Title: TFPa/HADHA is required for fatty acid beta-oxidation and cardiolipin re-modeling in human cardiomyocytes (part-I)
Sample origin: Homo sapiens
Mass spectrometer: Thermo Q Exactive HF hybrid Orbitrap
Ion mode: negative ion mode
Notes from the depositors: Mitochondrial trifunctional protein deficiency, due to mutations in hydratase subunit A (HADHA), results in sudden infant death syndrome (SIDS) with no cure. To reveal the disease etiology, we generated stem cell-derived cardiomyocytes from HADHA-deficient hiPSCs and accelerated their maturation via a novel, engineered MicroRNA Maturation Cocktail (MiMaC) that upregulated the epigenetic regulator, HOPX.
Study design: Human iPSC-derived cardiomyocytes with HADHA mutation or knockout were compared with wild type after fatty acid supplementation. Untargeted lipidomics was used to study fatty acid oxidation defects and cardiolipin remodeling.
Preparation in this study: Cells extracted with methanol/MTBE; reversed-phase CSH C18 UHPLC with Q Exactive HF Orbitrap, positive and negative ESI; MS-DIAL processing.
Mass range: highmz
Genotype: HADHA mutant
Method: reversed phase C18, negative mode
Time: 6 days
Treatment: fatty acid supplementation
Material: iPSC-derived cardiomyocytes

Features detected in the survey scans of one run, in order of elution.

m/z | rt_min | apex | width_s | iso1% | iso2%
1449.8609 | 7.94 | 2.2e4 | 5 | 83 | 82
1433.9563 | 7.95 | 4.2e4 | 4 | - | -
1455.9324 | 7.95 | 1.8e4 | 4 | - | -
1517.9516 | 7.97 | 4.9e4 | 7 | - | -
1248.2211 | 7.97 | 2.0e4 | 10 | - | -
1525.8908 | 7.98 | 5.3e4 | 4 | 80 | -
1583.9287 | 7.98 | 2.1e4 | 2 | - | -
1518.9535 | 7.98 | 4.2e4 | 7 | - | -
1536.8299 | 7.98 | 1.7e4 | 3 | - | -
1251.2984 | 7.98 | 2.8e4 | 3 | - | -
1280.3267 | 7.98 | 2.6e4 | 3 | 61 | -
1261.3261 | 7.99 | 1.1e5 | 4 | 109 | -
1265.3238 | 7.99 | 6.9e4 | 4 | 52 | 33
1253.2981 | 7.99 | 3.9e4 | 3 | 75 | 60
1247.2207 | 7.99 | 2.0e4 | 14 | - | -
1524.9024 | 8.00 | 1.9e4 | 3 | - | -
1457.9102 | 8.00 | 1.7e4 | 4 | - | -
1439.8976 | 8.00 | 1.1e5 | 4 | - | -
1275.3412 | 8.00 | 6.3e4 | 3 | 112 | -
1557.8732 | 8.00 | 5.4e4 | 3 | 89 | 80
1521.8851 | 8.00 | 4.1e4 | 3 | - | -
1533.8321 | 8.00 | 3.3e4 | 3 | 82 | 87
1252.2992 | 8.00 | 2.9e4 | 3 | - | -
1516.8999 | 8.00 | 2.5e4 | 2 | - | -
1537.8479 | 8.00 | 2.1e4 | 3 | 55 | -
1589.8801 | 8.00 | 1.9e4 | 3 | - | -
1469.9401 | 8.01 | 1.4e5 | 6 | - | -
1581.9269 | 8.01 | 8.8e4 | 4 | 89 | -
1480.9060 | 8.01 | 7.4e4 | 4 | 84 | 41
1575.9089 | 8.01 | 6.4e4 | 3 | 74 | -
1560.8497 | 8.01 | 4.3e4 | 5 | 94 | 58
1543.9557 | 8.01 | 4.2e4 | 4 | 83 | 26
1395.7304 | 8.01 | 3.5e4 | 2 | 95 | -
1527.8934 | 8.01 | 3.3e4 | 5 | - | -
1433.8837 | 8.01 | 2.9e4 | 4 | 81 | -
1396.7754 | 8.01 | 2.5e4 | 3 | - | -
1597.8965 | 8.01 | 2.5e4 | 3 | 86 | 66
1379.9921 | 8.01 | 2.4e4 | 12 | 36 | -
1489.9157 | 8.01 | 2.2e4 | 5 | - | -
1642.8724 | 8.01 | 1.8e4 | 2 | - | -
